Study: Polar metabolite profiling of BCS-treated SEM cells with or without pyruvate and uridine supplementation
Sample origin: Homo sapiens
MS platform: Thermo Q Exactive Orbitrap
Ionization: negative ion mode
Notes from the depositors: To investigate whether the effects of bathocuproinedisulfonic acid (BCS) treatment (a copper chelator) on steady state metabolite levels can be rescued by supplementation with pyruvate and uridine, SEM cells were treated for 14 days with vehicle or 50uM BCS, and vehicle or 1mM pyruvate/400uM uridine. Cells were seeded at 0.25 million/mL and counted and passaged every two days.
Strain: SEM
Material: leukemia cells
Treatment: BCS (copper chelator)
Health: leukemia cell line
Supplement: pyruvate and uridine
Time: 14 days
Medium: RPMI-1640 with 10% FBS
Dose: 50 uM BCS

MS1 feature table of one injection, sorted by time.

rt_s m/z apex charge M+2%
366 558.024 5.6e4 - -
366 383.047 1.2e6 1 -
366 390.036 1.1e6 - -
366 248.973 6.0e5 - -
366 83.014 5.5e5 - -
366 538.012 4.8e5 - -
366 316.040 3.4e5 - -
366 234.034 3.4e5 - -
366 106.996 3.4e5 - -
366 364.052 3.3e5 1 -
366 226.996 3.1e5 - -
366 325.185 2.5e5 - -
366 373.022 2.4e5 - -
366 115.004 2.4e5 - -
366 191.039 2.4e5 - -
366 237.124 1.9e5 - -
366 193.024 1.7e5 - -
366 564.020 1.5e5 - -
366 422.003 1.4e5 - -
366 407.028 1.4e5 - -
366 418.044 1.4e5 - -
366 762.972 1.3e5 - -
366 228.993 1.1e5 - -
366 146.046 1.1e5 - -
366 608.975 1.1e5 - -
366 198.060 9.8e4 - -
366 349.014 9.2e4 - -
366 389.017 8.6e4 - -
366 480.071 7.7e4 - -
366 405.048 7.0e4 - -
367 227.005 1.2e6 - -
367 277.994 1.2e6 - -
367 594.978 1.1e6 - -
367 273.999 9.6e5 - -
367 428.935 8.6e5 - -
367 408.046 3.8e5 - -
367 458.903 3.3e5 - -
367 584.977 2.7e5 - -
367 425.004 2.6e5 - -
367 277.944 2.0e5 - -
367 407.062 1.8e5 - -
367 627.950 1.4e5 - -
367 322.982 1.1e5 - -
368 145.014 1.3e6 - -
368 192.023 6.6e5 - -
368 127.004 1.7e5 - -
368 171.066 1.6e5 - -
368 118.041 1.1e5 - -
368 205.035 1.0e5 - -
369 102.020 9.5e5 - -
369 390.049 3.4e5 - -
369 401.057 2.4e5 - -
369 148.033 2.1e5 - -
369 219.015 2.1e5 - -
369 113.991 1.6e5 - -
369 781.954 1.4e5 - -
369 776.962 1.3e5 - -
369 321.046 1.3e5 - -
369 76.970 1.1e5 - -
369 308.990 1.1e5 - -
369 290.040 1.1e5 - -
369 131.023 1.1e5 - -
369 250.145 9.4e4 - -
369 100.004 8.7e4 - -
369 274.890 8.7e4 - -
369 248.002 8.3e4 - -
369 517.212 8.1e4 - -
369 153.946 7.0e4 - -
371 365.994 7.5e5 - -
371 175.025 5.6e5 - -
371 408.059 5.4e5 - -
371 321.001 1.6e5 - -
371 363.012 1.5e5 - -
371 423.059 1.5e5 - -
371 100.012 1.4e5 - -
371 241.020 1.2e5 - -
371 113.024 1.1e5 - -
371 131.071 1.1e5 - -
371 91.029 8.6e4 - -
371 166.044 8.3e4 - -
371 146.017 8.1e4 - -
371 103.004 7.9e4 - -
371 235.035 6.5e4 - -
371 225.150 6.1e4 - -
371 605.005 5.8e4 - -
372 539.011 1.3e5 - -
372 348.029 2.2e5 - -
372 200.010 1.2e5 - -
372 213.149 7.0e4 - -
372 370.006 6.6e4 - -
372 472.943 5.6e4 - -
372 288.053 5.4e4 - -
373 275.038 9.8e4 - -
374 744.988 1.7e5 - -
374 116.035 1.5e5 - -
374 177.092 1.3e5 - -
374 103.040 1.2e5 - -
374 131.035 1.1e5 - -
374 782.950 1.1e5 - -
374 389.052 7.7e4 - -
